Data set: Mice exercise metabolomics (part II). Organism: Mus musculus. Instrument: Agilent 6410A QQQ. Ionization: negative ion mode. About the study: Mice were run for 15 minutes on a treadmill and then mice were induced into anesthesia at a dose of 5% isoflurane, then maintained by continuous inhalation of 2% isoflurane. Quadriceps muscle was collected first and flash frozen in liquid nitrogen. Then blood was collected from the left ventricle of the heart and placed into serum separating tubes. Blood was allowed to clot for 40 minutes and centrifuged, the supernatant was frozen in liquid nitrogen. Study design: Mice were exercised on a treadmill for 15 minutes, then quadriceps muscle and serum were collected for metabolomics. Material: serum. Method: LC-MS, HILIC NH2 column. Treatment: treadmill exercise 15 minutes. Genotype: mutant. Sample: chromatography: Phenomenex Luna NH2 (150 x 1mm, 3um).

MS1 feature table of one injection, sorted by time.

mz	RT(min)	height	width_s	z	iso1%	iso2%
241.962	13.35	2.8e3	10	-	-	-
225.988	13.35	2.0e3	6	-	-	-
243.959	13.35	1.1e3	10	-	-	-
219.980	13.37	3.5e3	10	-	-	-
353.039	13.37	3.2e3	7	-	-	-
102.058	13.37	3.2e3	8	-	-	-
225.991	13.37	1.7e3	9	-	-	-
257.937	13.37	1.6e3	10	-	-	-
375.020	13.37	1.4e3	7	-	-	-
390.998	13.37	1.3e3	6	-	-	-
316.079	13.37	1.1e3	7	-	-	-
194.909	13.37	8.7e2	13	-	-	-
221.978	13.38	1.6e3	10	-	-	-
259.931	13.38	8.0e2	11	-	-	-
369.014	13.40	1.5e3	7	-	-	-
375.083	13.42	1.0e3	11	-	-	-
523.079	13.43	1.6e3	8	1	18	47
487.102	13.45	1.2e3	9	-	-	-
132.935	13.47	7.9e2	6	-	-	-
199.807	13.48	2.5e3	60	-	-	-
288.911	13.48	1.7e3	26	-	-	-
250.983	13.48	1.1e3	16	-	-	-
327.021	13.48	1.1e3	15	-	-	-
286.912	13.50	3.0e3	18	-	-	-
234.922	13.52	9.6e2	5	-	-	-
576.036	13.53	1.1e3	8	-	-	-
341.031	13.53	9.0e2	24	-	-	-
286.915	13.55	2.7e3	24	-	-	-
736.034	13.55	1.5e3	10	-	-	-
720.058	13.55	1.2e3	11	-	-	-
489.279	13.55	1.1e3	35	-	-	-
576.030	13.55	1.1e3	10	-	-	-
160.063	13.57	2.3e3	7	-	-	-
635.359	13.57	8.4e2	37	-	-	-
578.013	13.58	1.3e3	11	-	-	-
288.068	13.58	9.4e2	25	-	-	-
285.100	13.58	8.8e2	16	-	-	-
250.040	13.58	8.3e2	14	-	-	-
487.284	13.60	1.7e3	99	-	-	-
225.100	13.60	1.2e3	28	-	-	-
